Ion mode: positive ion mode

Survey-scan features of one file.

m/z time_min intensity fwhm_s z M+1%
576.544 16.90 6.6e1 5 - -
678.665 16.90 6.3e1 7 - -
633.596 16.90 5.3e1 7 - -
574.524 16.90 4.5e1 5 - -
696.654 16.90 4.4e1 7 - -
655.587 16.90 4.1e1 6 - -
532.485 16.90 2.8e1 7 - -
529.447 16.90 2.0e1 4 - -
702.526 16.90 1.6e1 5 - -
603.559 16.91 5.1e1 5 - -
649.641 16.91 4.8e1 4 - -
734.708 16.91 2.9e1 6 - -
506.472 16.91 2.9e1 4 - -
542.570 16.91 2.1e1 4 - -
647.611 16.92 6.3e1 12 - -
616.572 16.92 6.2e1 9 - -
524.504 16.92 6.0e1 7 - -
674.652 16.92 5.2e1 9 - -
559.504 16.92 3.0e1 5 - -
557.474 16.92 2.3e1 5 - -
773.702 16.92 2.2e1 5 - -
715.642 16.92 2.2e1 5 - -
661.634 16.93 5.2e1 7 - -
691.669 16.93 3.8e1 5 - -
551.522 16.93 3.8e1 13 - -
507.470 16.93 2.2e1 6 - -
530.458 16.93 2.1e1 6 - -
515.435 16.93 1.9e1 5 - -
136.020 16.93 1.4e1 2 - -
380.335 16.93 1.4e1 6 - -
621.607 16.94 6.3e1 5 - -
652.657 16.94 5.4e1 8 - -
540.542 16.94 5.3e1 19 - -
614.548 16.94 4.7e1 4 - -
533.481 16.94 3.6e1 7 - -
401.295 16.94 3.3e1 5 - -
111.018 16.94 1.6e1 9 - -
265.962 16.94 1.2e1 4 - -
624.617 16.95 6.3e1 2 - -
635.616 16.95 6.0e1 6 - -
591.560 16.95 5.6e1 19 - -
626.642 16.95 3.4e1 5 - -
581.576 16.95 4.3e1 3 - -
565.532 16.95 4.2e1 6 - -
625.634 16.95 4.2e1 6 - -
540.550 16.95 4.2e1 7 - -
600.547 16.95 4.1e1 4 - -
724.703 16.95 3.5e1 7 - -
692.660 16.96 6.3e1 3 - -
577.544 16.96 5.8e1 2 - -
644.608 16.96 5.6e1 4 - -
647.623 16.96 5.0e1 4 - -
699.630 16.96 3.8e1 2 - -
273.160 16.96 2.0e1 3 - -
534.508 16.97 4.5e1 6 - -
508.488 16.97 3.8e1 4 - -
573.497 16.97 3.6e1 9 - -
535.499 16.97 3.6e1 3 - -
712.661 16.97 2.9e1 4 - -
380.343 16.97 1.9e1 4 - -
752.698 16.97 1.7e1 4 - -
631.578 16.98 5.0e1 5 - -
539.532 16.98 3.3e1 5 - -
683.619 16.98 3.0e1 3 - -
576.535 16.99 5.5e1 3 - -
567.564 16.99 4.7e1 5 - -
665.664 17.00 4.3e1 7 - -
663.455 17.00 2.2e1 6 - -
509.485 17.00 1.9e1 4 - -
927.242 17.00 1.3e1 4 - -
105.955 17.00 1.3e1 12 - -
226.182 17.01 6.0e1 4 - -
697.658 17.01 5.9e1 5 - -
685.442 17.01 4.8e1 4 - -
303.302 17.01 4.7e1 3 - -
175.146 17.01 3.8e1 2 - -
548.506 17.01 3.8e1 3 - -
211.169 17.01 3.2e1 3 - -
959.561 17.02 3.9e1 4 1 82
668.625 17.02 3.9e1 5 - -
639.532 17.02 2.3e1 6 - -
533.362 17.02 2.0e1 5 - -
513.407 17.02 1.7e1 6 - -
541.454 17.02 1.5e1 3 - -
497.491 17.02 9.4e0 5 - -
574.522 17.03 5.6e1 4 - -
694.723 17.03 3.6e1 6 - -
707.691 17.03 3.4e1 3 - -
511.480 17.03 2.9e1 7 - -
415.288 17.03 2.5e1 3 - -
521.486 17.03 2.3e1 3 - -
719.729 17.03 2.0e1 4 - -
542.456 17.03 1.9e1 6 - -
124.088 17.03 1.3e1 3 - -
706.704 17.04 4.8e1 5 - -
528.544 17.04 2.0e1 5 - -
798.736 17.04 1.7e1 4 - -
623.613 17.05 6.0e1 5 - -
561.508 17.05 5.3e1 22 - -
537.508 17.05 5.3e1 4 - -
